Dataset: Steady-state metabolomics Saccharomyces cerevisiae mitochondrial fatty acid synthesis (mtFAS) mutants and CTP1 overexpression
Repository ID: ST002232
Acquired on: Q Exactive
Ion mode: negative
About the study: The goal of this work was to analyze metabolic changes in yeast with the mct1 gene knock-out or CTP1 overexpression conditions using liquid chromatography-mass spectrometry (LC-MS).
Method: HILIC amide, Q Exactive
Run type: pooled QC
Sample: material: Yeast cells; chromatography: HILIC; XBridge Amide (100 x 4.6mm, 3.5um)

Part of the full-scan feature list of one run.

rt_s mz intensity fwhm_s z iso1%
695 124.052 3.6e6 2 1 7
695 159.068 3.6e6 2 - -
695 144.057 3.4e6 2 - -
695 92.026 3.3e6 2 - -
695 107.025 3.3e6 1 1 7
695 95.025 3.1e6 8 - -
695 150.067 2.9e6 2 1 8
695 123.057 2.9e6 2 1 8
697 83.025 5.1e6 6 - -
697 171.068 7.2e6 1 1 10
697 157.052 6.6e6 1 - -
697 144.057 4.3e6 1 1 16
697 121.052 3.6e6 1 - -
698 117.020 2.8e6 1 - -
701 133.015 1.5e7 1 1 5
701 115.004 5.4e6 1 - -
701 134.895 3.3e6 1 - -
701 132.057 1.0e7 2 1 10
701 120.057 7.8e6 2 - -
701 171.068 6.3e6 2 1 11
701 157.052 5.6e6 2 1 8
701 131.037 5.5e6 2 - -
701 105.046 5.4e6 2 - -
701 144.057 4.3e6 2 - -
701 159.068 3.9e6 2 1 10
701 116.026 3.4e6 2 1 9
701 90.010 3.1e6 3 - -
701 146.073 2.9e6 2 1 8
701 175.063 2.8e6 2 - -
701 160.052 2.8e6 2 1 8
701 91.030 1.0e7 2 1 5
701 145.052 5.9e6 2 - -
701 107.037 4.1e6 2 1 5
701 163.063 3.3e6 2 1 8
701 107.025 3.0e6 3 1 6
702 117.020 3.5e6 1 - -
703 116.929 6.2e6 1 - -
703 174.937 5.5e6 1 - -
703 134.895 4.3e6 1 - -
703 196.885 4.1e6 1 - -
703 156.991 4.5e6 2 - -
703 134.916 3.4e6 4 - -
704 83.025 4.8e6 2 - -
705 176.998 5.8e6 2 - -
705 83.025 3.7e6 1 - -
705 144.057 3.0e6 2 - -
705 156.991 5.3e6 1 - -
705 232.893 3.8e6 1 - -
705 259.839 3.6e6 2 - -
705 330.870 3.4e6 1 - -
706 98.957 4.9e6 1 - -
707 83.025 4.8e6 2 - -
709 145.052 4.8e6 3 - -
709 138.971 7.4e6 3 - -
709 97.960 5.0e6 3 - -
709 482.674 2.8e6 2 - -
710 120.057 6.2e6 3 1 8
710 171.068 5.7e6 2 - -
710 157.052 5.3e6 2 1 8
710 131.037 5.2e6 2 - -
710 105.046 4.7e6 3 1 8
710 144.057 3.9e6 3 - -
710 116.026 3.6e6 2 - -
710 107.037 3.4e6 3 - -
710 191.013 3.0e6 2 - -
710 187.063 2.9e6 2 - -
710 156.057 2.9e6 2 - -
710 160.052 2.8e6 3 - -
710 640.653 9.3e6 2 - -
710 506.727 6.9e6 2 - -
710 542.686 5.9e6 2 - -
710 544.683 3.0e6 2 - -
710 83.025 4.9e6 3 - -
710 174.937 1.2e7 1 - -
710 116.929 5.9e6 1 - -
710 179.883 3.7e6 3 - -
711 259.839 6.3e6 2 - -
713 79.957 8.3e6 2 - -
713 138.971 7.3e6 2 - -
713 132.057 7.1e6 1 - -
713 120.057 5.0e6 1 - -
713 171.068 4.8e6 2 - -
713 145.052 4.0e6 2 - -
713 157.052 4.0e6 1 - -
713 131.037 3.6e6 1 - -
713 148.052 3.5e6 2 - -
713 134.036 3.2e6 2 - -
713 159.068 3.1e6 2 - -
713 144.057 3.0e6 1 - -
713 105.046 2.9e6 3 - -
713 107.037 2.8e6 2 - -
714 174.937 1.0e7 2 - -
714 259.839 5.7e6 4 - -
714 234.880 1.4e7 1 - -
714 179.056 1.1e7 3 1 7
714 270.839 1.0e7 1 - -
714 444.718 9.2e6 2 - -
714 542.685 9.2e6 1 - -
714 232.893 7.4e6 3 - -
714 196.923 6.6e6 1 - -
714 330.870 5.8e6 3 - -
714 310.792 5.2e6 3 - -
714 156.991 5.1e6 2 - -
714 482.674 4.2e6 1 - -
714 446.715 3.8e6 1 - -
714 544.683 3.2e6 3 - -
714 176.917 3.0e6 3 - -
715 85.004 2.8e6 6 - -
716 506.726 1.2e7 2 - -
716 444.718 1.2e7 2 - -
716 408.759 5.9e6 2 - -
716 310.792 5.3e6 2 - -
716 446.715 4.3e6 2 - -
716 776.576 8.2e6 2 1 7
716 644.647 3.0e6 3 - -
717 270.839 1.1e7 2 - -
717 642.650 1.1e7 2 - -
717 542.685 9.9e6 2 - -
717 196.923 7.4e6 2 - -
717 370.803 5.3e6 2 - -
717 778.574 4.9e6 2 - -
717 544.682 4.7e6 2 - -
717 580.640 3.7e6 6 - -
717 233.882 2.9e6 2 - -
717 176.998 1.1e7 3 - -
717 97.960 8.3e6 3 - -
717 138.971 4.7e6 1 - -
717 132.057 4.5e6 1 - -
717 176.917 4.4e6 3 - -
717 120.057 3.3e6 2 - -
717 174.937 6.1e6 2 - -
717 135.971 3.9e6 1 - -
719 156.991 3.9e6 2 - -
719 341.108 2.9e6 1 - -
719 270.839 1.4e7 2 - -
719 642.650 1.4e7 1 - -
719 444.718 1.3e7 1 - -
719 542.686 1.1e7 1 - -
719 776.576 9.7e6 1 - -
719 408.759 7.2e6 1 - -
719 310.792 6.9e6 1 - -
719 370.803 6.1e6 1 - -
719 330.870 6.0e6 1 - -
719 778.574 5.6e6 1 - -
719 544.683 5.4e6 1 - -
719 446.715 5.2e6 1 - -
719 482.674 5.0e6 1 - -
719 678.608 4.4e6 1 - -
719 580.640 4.3e6 1 - -
719 259.839 4.2e6 1 - -
719 912.499 3.5e6 1 - -
719 644.647 3.4e6 1 - -
719 606.074 3.3e6 1 - -
719 439.076 2.9e6 1 - -
719 272.837 2.8e6 2 - -
719 484.672 2.8e6 1 - -
719 234.887 2.8e6 2 - -
720 95.953 3.8e6 1 - -
721 176.998 1.3e7 2 - -
721 132.057 2.9e6 1 - -
721 642.650 1.4e7 2 1 6
721 270.839 1.3e7 1 - -
721 542.686 1.1e7 1 1 4
721 776.576 1.1e7 2 1 7
721 444.718 1.0e7 1 - -
721 97.960 9.3e6 2 - -
721 310.792 6.4e6 1 - -
721 330.870 5.1e6 1 - -
721 179.056 4.3e6 2 - -
721 580.640 4.2e6 2 - -
721 233.882 3.5e6 1 - -
721 912.500 3.4e6 1 - -
721 156.991 3.3e6 1 - -
721 606.074 8.5e6 2 - -
721 446.715 5.6e6 1 - -
721 482.674 4.5e6 2 - -
721 439.076 4.2e6 1 - -
721 678.608 3.2e6 4 - -
722 138.971 3.9e6 2 - -
723 95.953 7.5e6 1 - -
723 79.957 1.4e7 4 - -
723 406.762 1.2e7 1 - -
723 196.923 1.1e7 2 - -
723 606.074 1.0e7 1 1 20
723 176.917 5.1e6 4 - -
723 259.839 5.0e6 3 - -
723 508.723 2.8e6 4 - -
725 98.965 6.3e6 2 - -
725 97.960 5.9e6 2 - -
725 504.730 1.4e7 2 - -
725 79.957 1.3e7 1 - -
725 368.806 1.0e7 3 - -
725 640.653 8.6e6 2 - -
725 234.880 5.7e6 2 - -
725 776.577 2.9e6 2 - -
725 176.998 8.7e6 1 - -
725 606.074 6.6e6 2 - -
725 91.030 2.9e6 1 - -
726 196.923 9.0e6 2 - -
726 259.839 8.1e6 2 - -
727 156.991 3.6e6 2 - -
727 179.883 3.4e6 2 - -
727 116.929 2.9e6 2 - -
727 346.055 1.3e7 1 - -
727 308.795 6.3e6 2 - -
727 138.971 6.0e6 1 - -
727 341.109 6.0e6 1 - -
727 406.762 4.8e6 3 - -
727 401.130 4.5e6 1 1 20
727 444.023 4.4e6 2 - -
727 439.076 4.3e6 2 1 18
727 134.916 3.6e6 1 - -
727 232.893 3.2e6 2 - -
727 83.025 2.9e6 1 - -
727 91.030 6.1e6 1 1 7
727 176.998 5.8e6 1 - -
727 132.057 5.6e6 1 1 9
727 148.052 3.5e6 1 - -
727 120.057 3.5e6 1 - -
727 157.052 3.5e6 1 - -
727 145.052 3.1e6 1 - -
727 134.036 3.0e6 1 1 6
727 105.046 2.9e6 3 - -
727 107.037 2.9e6 1 - -
729 85.004 3.6e6 3 - -
729 133.014 7.8e6 2 - -
729 439.076 4.8e6 2 - -
729 156.991 4.5e6 2 1 5
729 116.929 3.6e6 2 - -
729 196.885 3.5e6 1 - -
729 115.004 2.8e6 2 - -
730 138.971 3.6e6 2 - -
730 444.022 5.0e6 2 1 12
730 341.109 4.9e6 1 1 13
730 401.130 3.8e6 2 - -
730 91.030 3.6e6 1 - -
730 83.025 3.5e6 2 - -
730 134.916 3.2e6 2 - -
730 132.057 2.9e6 1 - -
733 115.004 6.1e6 1 1 5
733 132.030 3.9e6 3 - -
733 134.895 3.2e6 3 - -
733 445.981 4.7e6 4 1 19
733 444.022 2.8e6 2 - -
735 98.025 3.2e6 2 - -
736 347.059 3.1e6 4 1 15
736 115.004 5.6e6 1 - -
736 445.981 4.1e6 5 - -
739 115.004 6.0e6 3 - -
739 128.036 1.5e7 10 - -
739 422.954 4.3e6 2 - -
741 441.034 4.6e6 1 - -
743 89.025 7.0e6 2 - -
743 101.025 1.2e7 1 - -
743 323.028 1.4e7 3 1 9
743 441.034 5.0e6 2 1 20
743 333.059 4.6e6 2 1 11
743 688.172 2.8e6 2 - -
744 98.025 3.7e6 2 - -
744 75.009 3.2e6 3 - -
744 132.030 7.0e6 4 1 6
744 85.004 3.3e6 4 - -
745 115.004 7.0e6 3 - -
745 71.014 5.5e6 1 - -
746 116.929 4.9e6 4 - -
746 146.046 3.3e6 4 1 6
746 662.102 7.9e6 2 1 24
746 1004.219 3.4e6 1 1 39
746 339.093 3.7e6 1 1 15
747 721.181 4.3e6 3 1 27
750 71.014 1.0e7 4 - -
750 415.109 3.4e6 2 - -
751 71.014 1.2e7 1 1 4
751 134.047 6.4e6 6 - -
751 339.093 5.7e6 1 1 13
751 387.114 3.5e6 3 1 17
751 401.130 3.4e6 4 1 14
751 143.035 1.5e7 4 1 6
751 340.125 1.3e7 4 1 9
751 705.207 1.2e7 2 1 28
751 119.035 1.1e7 3 1 5
751 303.070 9.4e6 5 1 11
751 131.035 7.4e6 4 1 5
751 85.030 6.2e6 4 - -
751 683.225 6.0e6 3 1 29
751 251.077 5.4e6 3 1 12
751 281.088 5.3e6 6 - -
751 261.059 4.7e6 5 1 9
751 149.046 4.6e6 4 1 6
751 87.009 4.4e6 4 - -
751 305.088 4.3e6 6 1 15
751 125.025 4.3e6 3 1 6
751 543.154 2.8e6 1 1 19
751 153.017 7.5e6 4 - -
751 171.028 4.2e6 5 - -
751 73.029 3.6e6 4 - -
752 71.014 1.4e7 2 - -
752 119.035 9.1e6 3 - -
752 423.112 4.7e6 5 - -
752 75.009 3.6e6 1 - -
752 98.025 3.0e6 1 - -
753 96.970 1.4e7 2 - -
754 440.089 6.3e6 4 - -
755 78.959 1.4e7 2 - -
755 116.929 3.7e6 2 - -
755 175.061 4.1e6 2 1 8
755 132.031 3.3e6 4 1 7
757 115.004 8.3e6 2 1 5
757 441.034 7.4e6 1 1 19
757 322.044 3.4e6 6 1 12
757 275.125 2.9e6 4 1 11
758 205.035 5.8e6 2 1 9
758 96.973 3.6e6 4 - -
758 178.973 3.5e6 5 1 3
760 358.948 5.9e6 3 1 12
760 191.020 5.2e6 2 1 7
760 196.895 1.3e7 3 - -
762 141.017 2.8e6 1 - -
763 117.020 3.3e6 1 - -
764 362.051 8.8e6 7 1 10
764 176.936 7.7e6 7 - -
764 96.963 4.9e6 4 - -
764 96.973 3.4e6 5 - -
764 604.070 5.4e6 3 1 18
764 117.020 3.3e6 1 - -
765 133.015 6.3e6 5 - -
766 356.990 1.0e7 3 1 7
767 519.052 6.1e6 3 1 14
767 184.986 3.2e6 9 1 5
769 585.166 3.6e6 3 - -
769 96.973 3.1e6 1 - -
771 96.970 1.5e7 2 - -
772 504.151 5.3e6 4 - -
772 546.167 1.3e7 6 1 24
772 426.022 1.1e7 8 1 13
772 566.157 9.1e6 6 1 18
772 239.016 4.1e6 12 - -
772 125.792 3.5e6 4 - -
772 743.186 3.5e6 7 - -
772 111.009 8.7e6 2 - -
772 221.066 7.2e6 6 1 13
772 101.025 3.5e6 3 - -
772 111.929 2.8e6 6 - -
772 341.109 6.7e6 4 1 15
772 179.056 5.9e6 6 - -
772 75.009 3.7e6 1 - -
772 141.020 2.8e6 1 - -
772 98.025 2.8e6 2 - -
774 287.077 4.5e6 7 - -
774 603.088 3.9e6 6 - -
775 101.025 3.6e6 3 - -
775 113.025 3.5e6 5 - -
775 75.009 2.8e6 2 - -
775 117.020 2.8e6 2 - -
775 554.123 5.5e6 4 1 23
775 305.069 8.3e6 4 2 38
776 402.995 9.0e6 6 1 11
776 304.061 3.4e6 5 - -
777 125.025 2.9e6 14 1 8
778 173.009 3.3e6 8 - -
778 87.009 3.0e6 8 - -
778 134.047 3.1e6 18 - -
780 128.036 6.6e6 58 - -
781 341.109 5.1e6 5 1 14
781 176.936 3.4e6 11 - -
784 221.060 1.1e7 8 1 8
784 75.009 3.1e6 1 - -
786 78.959 1.4e7 6 - -
787 75.009 3.0e6 1 - -
790 178.885 7.1e6 19 - -
792 78.959 1.0e7 1 - -
792 196.895 6.2e6 29 - -
792 78.959 1.0e7 2 - -
794 78.959 8.7e6 3 - -
797 78.959 7.9e6 3 - -
801 78.959 7.0e6 3 - -
804 78.959 7.0e6 1 - -
805 96.960 7.0e6 2 - -
805 78.959 5.9e6 2 - -
807 96.970 6.5e6 2 - -
807 96.960 6.2e6 3 - -
810 96.970 6.2e6 6 - -
810 96.960 5.8e6 7 - -
810 78.959 5.3e6 2 - -
813 78.959 5.0e6 8 - -
821 78.959 4.4e6 2 - -
824 96.960 3.7e6 30 - -
828 78.959 4.1e6 5 - -
833 78.959 3.6e6 2 - -
833 78.959 3.3e6 2 - -
836 96.970 4.1e6 3 - -
836 78.959 3.9e6 16 - -
838 96.970 3.8e6 7 - -
845 96.970 3.5e6 3 - -
849 96.970 3.5e6 2 - -
850 96.970 3.5e6 3 - -
853 96.970 3.3e6 10 - -
864 96.970 3.0e6 3 - -
873 96.970 2.8e6 9 - -
884 116.929 4.7e6 101 - -
